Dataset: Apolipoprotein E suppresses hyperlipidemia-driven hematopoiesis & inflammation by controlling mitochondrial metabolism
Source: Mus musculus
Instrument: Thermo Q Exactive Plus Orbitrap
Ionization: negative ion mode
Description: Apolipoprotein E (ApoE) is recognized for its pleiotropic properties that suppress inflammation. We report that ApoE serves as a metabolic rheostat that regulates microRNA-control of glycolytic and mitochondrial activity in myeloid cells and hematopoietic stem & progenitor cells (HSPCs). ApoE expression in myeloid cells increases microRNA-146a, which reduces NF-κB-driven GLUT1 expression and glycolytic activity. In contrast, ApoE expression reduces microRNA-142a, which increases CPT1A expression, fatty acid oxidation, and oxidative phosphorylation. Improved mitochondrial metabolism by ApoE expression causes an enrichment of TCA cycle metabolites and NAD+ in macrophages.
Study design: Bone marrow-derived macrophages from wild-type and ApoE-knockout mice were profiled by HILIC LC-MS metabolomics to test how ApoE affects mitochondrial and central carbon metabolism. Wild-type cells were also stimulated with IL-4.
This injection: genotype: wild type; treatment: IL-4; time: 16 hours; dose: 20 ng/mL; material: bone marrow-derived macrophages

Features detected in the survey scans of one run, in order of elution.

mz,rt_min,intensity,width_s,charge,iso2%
596.0557,10.67,3.1e5,13,-,-
678.0621,10.67,2.7e5,10,-,-
140.9887,10.67,2.1e5,11,-,-
156.9983,10.67,1.8e5,16,-,-
158.9104,10.67,1.6e5,16,-,-
213.0494,10.67,1.5e5,10,-,-
472.0379,10.69,4.1e5,59,-,-
140.6702,10.69,4.0e5,59,-,-
839.0541,10.69,3.8e5,29,-,-
386.7404,10.69,2.8e5,24,-,-
75.0089,10.69,1.4e5,18,-,-
141.3620,10.72,5.0e5,78,-,-
222.8967,10.72,4.4e5,59,-,-
745.0218,10.72,1.8e5,10,-,-
691.1913,10.72,1.6e5,46,-,-
141.0475,10.75,3.1e5,13,-,-
270.0658,10.75,2.7e5,8,-,-
135.0454,10.75,2.6e5,28,-,-
527.9919,10.75,1.8e5,23,-,-
88.5635,10.75,1.3e5,24,-,-
305.2195,10.77,3.2e5,13,-,-
140.2535,10.77,2.2e5,41,-,-
70.4511,10.77,1.1e5,13,-,-
460.0585,10.80,1.2e6,13,-,-
881.0582,10.80,1.8e5,26,-,-
206.0049,10.80,1.8e5,13,-,-
542.0612,10.83,9.9e5,11,-,-
161.0454,10.83,2.6e5,23,-,-
387.2357,10.83,2.3e5,15,-,-
809.0278,10.83,1.9e5,21,-,-
181.0096,10.83,1.8e5,15,-,-
850.0330,10.83,1.7e5,8,-,-
624.0675,10.86,5.6e5,13,-,-
879.5546,10.86,5.4e5,21,-,-
223.0349,10.86,5.3e5,93,-,-
826.5237,10.86,2.3e5,34,-,-
174.0411,10.86,1.8e5,7,-,-
111.0201,10.86,1.6e5,26,-,-
141.0311,10.88,7.3e5,16,3,-
867.0263,10.88,4.2e5,20,-,-
706.0718,10.88,3.6e5,13,-,-
223.1119,10.88,3.4e5,18,-,-
305.1706,10.88,3.4e5,21,-,-
222.9832,10.88,2.6e5,104,-,-
140.9839,10.88,2.2e5,28,-,-
867.5278,10.88,1.9e5,18,-,-
141.7871,10.88,1.9e5,57,-,-
222.6719,10.91,5.5e5,13,-,-
305.0469,10.91,5.3e5,91,-,-
345.0163,10.91,4.1e5,47,-,-
467.9688,10.91,2.2e5,24,-,-
723.0301,10.91,2.1e5,18,-,-
838.5532,10.94,8.5e5,29,-,-
141.0534,10.94,2.8e5,16,-,-
141.0441,10.94,2.4e5,21,-,-
91.0304,10.94,2.1e5,56,-,-
116.0354,10.94,1.9e5,8,-,-
92.0256,10.94,1.5e5,31,-,-
180.0380,10.94,1.4e5,15,-,-
797.5493,10.96,7.8e5,33,-,-
141.3626,10.96,5.1e5,10,-,-
223.0056,10.96,4.8e5,36,-,-
143.0235,10.96,4.4e5,39,-,-
656.9997,10.96,3.6e5,31,-,-
304.8769,10.96,3.0e5,18,-,-
727.0235,10.96,2.8e5,38,-,-
468.9857,10.96,2.7e5,18,-,-
492.9914,10.96,2.2e5,23,-,-
386.8181,10.96,2.0e5,18,-,-
427.0196,10.99,3.3e5,34,-,-
222.6763,10.99,3.1e5,21,-,-
574.9961,10.99,1.9e5,38,-,-
511.0175,10.99,1.7e5,24,-,-
417.0371,10.99,1.6e5,13,-,-
306.0771,11.02,2.8e5,13,-,-
70.4515,11.02,1.0e5,21,-,-
770.0538,11.05,4.1e5,13,-,-
386.7444,11.05,2.8e5,57,-,-
192.9887,11.05,2.0e5,8,-,-
328.0591,11.05,1.8e5,11,-,-
410.0620,11.05,1.8e5,7,-,-
824.0583,11.07,1.2e6,13,1,-
769.5519,11.07,1.0e6,13,1,-
728.5485,11.07,8.4e5,13,2,-
851.5569,11.07,7.1e5,15,2,-
82.0035,11.07,5.8e5,28,-,-
605.0553,11.07,4.4e5,8,-,-
687.0621,11.07,4.1e5,8,-,-
102.0560,11.07,3.8e5,11,-,-
523.0514,11.07,3.2e5,8,-,-
509.0217,11.07,1.9e5,36,-,-
117.9759,11.07,1.7e5,23,-,-
810.5528,11.10,8.3e5,11,2,-
701.0538,11.10,4.8e5,8,-,-
469.0025,11.10,4.0e5,42,-,-
646.5445,11.10,3.7e5,15,2,-
769.0677,11.10,3.2e5,8,-,-
223.1425,11.10,3.2e5,18,-,-
305.2191,11.10,3.1e5,15,-,-
359.0458,11.10,2.8e5,10,-,-
441.0492,11.10,2.4e5,8,-,-
225.9868,11.10,2.4e5,8,-,-
892.5579,11.10,2.3e5,11,-,-
266.0785,11.10,1.3e5,8,-,-
687.5481,11.13,9.5e5,13,2,-
783.0577,11.13,4.1e5,8,-,-
99.0063,11.15,3.2e5,29,-,-
141.8014,11.18,5.2e5,23,-,-
305.0000,11.18,4.0e5,16,-,-
304.4737,11.18,3.1e5,20,-,-
305.1709,11.18,2.8e5,16,-,-
305.0522,11.18,2.5e5,13,-,-
850.0318,11.18,1.9e5,11,-,-
387.2382,11.18,1.8e5,20,-,-
142.0838,11.18,1.5e5,15,-,-
140.2403,11.21,6.0e5,8,-,-
304.8816,11.21,3.5e5,13,-,-
263.0128,11.21,3.5e5,44,-,-
568.0117,11.21,2.6e5,13,-,-
386.8237,11.21,2.3e5,13,-,-
593.0223,11.21,2.3e5,20,-,-
141.8034,11.21,2.2e5,18,-,-
744.5205,11.21,1.8e5,13,-,-
404.9993,11.21,1.3e5,18,-,-
88.5639,11.21,1.3e5,7,-,-
141.0361,11.24,1.2e6,10,-,-
469.4133,11.24,1.4e5,10,-,-
222.9307,11.26,3.6e5,16,-,-
223.1083,11.26,3.0e5,8,-,-
404.0044,11.26,2.8e5,15,-,-
305.1640,11.26,1.9e5,11,-,-
387.2285,11.26,1.8e5,8,-,-
662.0114,11.26,1.5e5,15,-,-
140.9985,11.29,1.2e6,18,-,-
321.0809,11.29,7.2e5,11,-,-
125.0434,11.29,3.0e5,10,-,-
207.0466,11.29,2.2e5,7,-,-
212.0907,11.29,2.0e5,13,-,-
222.9832,11.29,1.7e5,13,-,-
284.2677,11.29,1.2e5,15,-,-
117.0559,11.29,1.2e5,97,-,-
646.0342,11.32,1.3e6,8,-,-
728.0380,11.32,8.0e5,7,-,-
319.0029,11.32,7.6e5,10,-,-
401.0063,11.32,6.7e5,7,-,-
483.0104,11.32,3.6e5,7,-,-
810.0425,11.32,3.4e5,7,-,-
140.6747,11.32,2.9e5,10,-,-
403.0838,11.32,2.4e5,10,-,-
215.0156,11.35,7.7e5,33,1,48
132.0710,11.35,2.1e5,10,-,-
293.9742,11.35,1.7e5,12,-,-
741.0327,11.35,1.6e5,8,-,-
269.0878,11.35,6.7e4,17,-,-
115.0038,11.37,7.8e5,12,-,-
413.0175,11.37,7.7e5,8,-,-
141.0375,11.37,7.3e5,11,-,-
132.0357,11.37,6.9e5,10,-,-
495.0205,11.37,5.2e5,8,1,-
267.0907,11.37,4.9e5,25,-,-
161.0456,11.37,3.8e5,23,-,-
211.9710,11.37,3.7e5,10,-,-
577.0248,11.37,3.7e5,7,-,-
333.9928,11.37,3.6e5,10,-,-
197.0489,11.37,3.5e5,35,-,-
222.0300,11.37,3.3e5,13,-,-
401.1309,11.37,3.3e5,15,-,-
132.0345,11.37,3.3e5,10,-,-
85.0299,11.37,3.3e5,33,-,-
132.1881,11.37,3.2e5,7,-,-
323.0455,11.37,3.1e5,18,-,-
131.8717,11.37,3.0e5,7,-,-
120.0168,11.37,2.9e5,33,-,-
422.1497,11.37,2.8e5,12,-,-
281.0521,11.37,2.6e5,17,-,-
295.0860,11.37,2.5e5,20,-,-
200.0544,11.37,2.4e5,15,-,-
331.9981,11.37,2.4e5,7,-,-
659.0283,11.37,2.2e5,7,-,-
367.0897,11.37,2.2e5,17,-,-
131.9890,11.37,2.1e5,7,-,-
415.9963,11.37,2.0e5,10,-,-
307.0679,11.37,2.0e5,15,-,-
132.0131,11.37,2.0e5,7,-,-
351.1125,11.37,1.9e5,17,-,-
283.0859,11.37,1.8e5,12,-,-
497.9993,11.37,1.8e5,7,-,-
343.0446,11.37,1.8e5,8,-,-
288.0339,11.37,1.7e5,8,-,-
217.0831,11.37,1.6e5,7,-,-
310.0159,11.37,1.6e5,8,-,-
186.0387,11.37,1.4e5,7,-,-
375.9778,11.37,1.3e5,8,-,-
201.0205,11.37,1.2e5,17,-,-
303.0345,11.37,1.2e5,15,-,-
225.0618,11.37,1.2e5,7,-,-
345.0299,11.37,1.0e5,8,-,-
328.0594,11.37,6.2e4,20,-,-
140.9735,11.40,8.7e5,11,-,-
251.9895,11.40,5.5e5,12,-,-
189.9890,11.40,3.4e5,10,-,-
180.0381,11.40,3.0e5,25,1,-
168.0669,11.40,2.6e5,33,-,-
114.0198,11.40,2.5e5,12,-,-
395.1500,11.40,2.2e5,17,-,-
248.0332,11.40,2.1e5,12,-,-
140.2413,11.40,1.9e5,12,-,-
191.9862,11.40,1.3e5,8,-,-
141.0417,11.40,1.3e5,20,-,-
214.0481,11.40,1.0e5,10,-,-
267.0793,11.40,6.8e4,22,-,-
145.0618,11.43,3.3e5,53,-,-
332.0970,11.43,1.8e5,13,-,-
144.0671,11.43,1.6e5,18,-,-
272.0544,11.43,1.3e5,8,-,-
230.0075,11.43,1.1e5,10,-,-
213.9681,11.43,1.1e5,12,-,-
247.9713,11.43,1.1e5,12,-,-
264.0471,11.43,1.0e5,13,-,-
335.1285,11.43,7.8e4,15,-,-
76.9703,11.43,6.8e4,20,-,-
437.0859,11.43,6.2e4,7,-,-
242.1037,11.43,5.4e4,20,-,-
376.1022,11.46,4.0e5,12,-,-
250.0936,11.46,2.9e5,13,-,-
301.1410,11.46,2.6e5,18,-,-
121.0141,11.46,2.4e5,25,-,-
120.0205,11.46,2.3e5,26,-,-
197.0934,11.46,2.1e5,23,-,-
415.1035,11.46,1.4e5,10,-,-
180.0881,11.46,1.4e5,35,-,-
104.0354,11.46,1.2e5,42,-,-
330.0810,11.46,8.5e4,13,-,-
337.0967,11.46,8.0e4,23,-,-
169.0120,11.46,7.6e4,20,-,-
239.1038,11.46,7.0e4,22,-,-
308.0992,11.48,9.6e5,13,1,-
160.0617,11.48,6.6e5,12,-,-
266.0789,11.48,4.0e5,25,-,-
182.0437,11.48,1.9e5,10,-,-
390.1025,11.48,1.4e5,13,-,-
283.0290,11.48,1.3e5,52,-,-
130.0515,11.48,1.2e5,17,-,-
458.1051,11.48,7.9e4,7,-,-
257.0078,11.48,7.8e4,20,-,-
325.0968,11.48,7.3e4,17,-,-
494.0876,11.48,6.9e4,10,-,-
82.0414,11.48,4.8e4,64,-,-
65.0145,11.51,1.2e6,41,-,-
158.9103,11.51,1.9e5,96,-,-
412.0848,11.51,1.3e5,15,-,-
264.1091,11.51,1.2e5,13,-,-
138.9877,11.51,9.9e4,66,-,-
119.0390,11.54,6.8e4,71,-,-
317.0735,11.54,5.9e4,15,-,-
143.9918,11.57,2.5e5,20,-,-
163.0249,11.57,2.2e5,18,-,-
254.9615,11.57,1.3e5,43,-,-
137.0275,11.57,8.6e4,12,-,-
140.9871,11.57,6.3e4,12,-,-
191.1081,11.57,5.1e4,61,-,-
141.0379,11.59,3.5e5,8,-,-
274.1047,11.59,1.3e5,10,-,-
119.0305,11.59,8.8e4,20,-,-
140.9815,11.59,7.8e4,13,-,-
117.0015,11.59,7.6e4,27,-,-
213.0174,11.59,7.6e4,15,-,-
149.9948,11.59,5.6e4,61,-,-
141.0526,11.59,5.1e4,18,-,-
141.0118,11.62,1.3e6,23,-,-
69.0095,11.62,5.4e5,436,-,-
254.9915,11.62,2.5e5,10,-,-
276.9735,11.62,7.3e4,7,-,-
123.0118,11.62,5.9e4,20,-,-
141.1927,11.65,5.5e5,10,-,-
111.0201,11.65,2.1e5,53,-,-
85.0048,11.65,1.0e5,114,-,-
141.0804,11.68,5.8e5,7,1,-
346.0566,11.68,5.4e5,13,1,-
269.0757,11.68,5.1e5,10,-,-
351.0792,11.68,1.7e5,12,-,-
428.0600,11.68,1.6e5,10,-,-
82.0035,11.68,1.0e5,32,-,-
381.0100,11.68,8.7e4,30,-,-
433.0826,11.68,8.6e4,10,-,-
118.9988,11.68,7.6e4,18,-,-
403.1343,11.68,5.7e4,13,-,-
510.0626,11.68,5.3e4,12,-,-
141.1911,11.70,8.0e5,10,-,-
258.0387,11.70,3.4e5,10,-,-
280.0208,11.70,1.1e5,10,-,-
158.9950,11.70,7.0e4,30,-,-
125.8996,11.70,6.3e4,12,-,-
137.0248,11.70,6.2e4,7,-,-
563.1851,11.70,5.4e4,10,-,-
167.0383,11.70,4.7e4,22,-,-
152.0025,11.73,1.1e5,23,-,-
326.0979,11.73,9.3e4,12,-,-
321.0684,11.73,7.8e4,8,-,-
121.9442,11.73,6.4e4,30,-,-
217.0833,11.76,8.6e5,10,1,8
239.0652,11.76,2.8e5,10,-,-
124.0076,11.79,5.2e5,52,-,-
149.0093,11.79,3.5e5,12,-,-
304.1155,11.79,3.3e5,10,-,-
277.0965,11.79,2.1e5,35,-,-
299.0067,11.79,1.8e5,74,-,-
141.0003,11.79,1.2e5,17,-,-
143.0363,11.79,5.2e4,8,-,-
88.9884,11.82,1.2e6,7,-,-
279.0934,11.82,7.4e4,27,-,-
156.0437,11.82,4.9e4,23,-,-
141.1921,11.84,6.7e5,8,-,-
389.1188,11.84,3.1e5,13,1,-
252.9943,11.84,1.2e5,17,-,-
274.9762,11.84,1.0e5,17,-,-
236.0778,11.84,8.5e4,17,-,-
531.1267,11.84,7.7e4,10,-,-
195.0514,11.84,7.6e4,52,-,-
140.8445,11.87,2.8e5,10,-,-
114.9364,11.87,1.6e5,27,-,-
219.5629,11.87,1.5e5,12,-,-
558.0666,11.87,1.5e5,12,-,-
335.0133,11.87,1.1e5,12,-,-
135.0304,11.87,1.0e5,57,-,-
170.0468,11.87,7.7e4,28,-,-
440.1336,11.87,5.7e4,7,-,-
346.1182,11.87,5.5e4,34,-,-
61.0203,11.87,5.1e4,15,-,-
141.0537,11.87,5.1e4,35,-,-
471.1217,11.87,5.0e4,13,-,-
203.0676,11.90,5.3e5,10,-,-
253.0097,11.90,4.4e5,13,-,-
225.0494,11.90,1.6e5,10,-,-
361.0554,11.90,1.6e5,24,1,34
374.0773,11.90,1.2e5,10,-,-
125.8999,11.90,1.1e5,25,-,-
158.9112,11.90,8.9e4,18,-,-
185.0571,11.90,7.5e4,13,-,-
580.0481,11.90,7.1e4,7,-,-
356.9949,11.90,6.1e4,10,-,-
239.1153,11.90,5.7e4,15,-,-
307.0529,11.90,5.2e4,8,-,-
413.0535,11.90,4.8e4,18,-,-
141.0408,11.90,4.8e4,7,-,-
61.9883,11.93,8.2e5,25,-,-
140.9551,11.93,4.0e5,10,-,-
295.0259,11.93,3.7e5,22,-,-
141.0810,11.93,3.2e5,12,-,-
141.0379,11.93,2.1e5,10,-,-
175.0363,11.93,1.9e5,10,-,-
294.0833,11.93,1.5e5,13,-,-
397.0321,11.93,9.9e4,22,-,-
382.5513,11.93,8.8e4,10,-,-
310.9952,11.93,8.4e4,18,-,-
124.9996,11.93,8.0e4,24,-,-
365.0744,11.93,7.4e4,12,-,-
343.0919,11.93,6.5e4,12,-,-
243.0461,11.93,6.5e4,46,-,-
356.9808,11.93,6.1e4,25,-,-
396.0594,11.93,6.1e4,7,-,-
165.0408,11.93,4.9e4,51,-,-
141.1912,11.96,6.2e5,7,-,-
233.0781,11.96,8.0e4,12,-,-
371.0065,11.96,6.5e4,17,-,-
320.0482,11.96,5.6e4,18,-,-
118.8995,11.96,5.5e4,42,-,-
184.0384,11.96,4.7e4,17,-,-
83.0255,11.98,5.9e5,45,1,-
128.0102,11.98,1.1e5,49,-,-
146.9659,11.98,5.6e4,25,-,-
293.0289,12.01,9.4e5,22,1,-
171.0414,12.01,3.5e5,10,-,-
429.0592,12.01,3.0e5,10,-,-
189.0520,12.01,1.8e5,10,-,-
168.9910,12.01,1.3e5,14,-,-
211.0337,12.01,1.3e5,12,-,-
154.9953,12.01,7.8e4,29,-,-
451.0413,12.01,6.5e4,8,-,-
312.9921,12.01,5.2e4,13,-,-
141.0790,12.04,3.6e5,8,-,-
92.9281,12.04,2.5e5,32,-,-
119.9471,12.04,1.5e5,32,-,-
316.1159,12.04,5.2e4,15,-,-
140.9538,12.07,3.5e5,10,-,-
94.9252,12.07,1.8e5,37,-,-
125.9004,12.07,1.2e5,29,-,-
134.9758,12.07,8.6e4,17,-,-
227.0595,12.07,7.1e4,35,-,-
277.0075,12.10,6.3e5,46,-,-
241.0307,12.10,6.2e5,74,1,-
118.0512,12.10,4.1e5,65,-,-
192.9677,12.10,1.3e5,44,-,-
174.0040,12.10,1.2e5,31,-,-
398.1053,12.10,1.0e5,41,1,-
342.0787,12.10,6.5e4,29,-,-
259.0412,12.10,6.1e4,51,-,-
140.6740,12.10,5.8e4,29,-,-
279.0045,12.12,4.2e5,44,-,-
418.0935,12.12,2.2e5,12,1,-
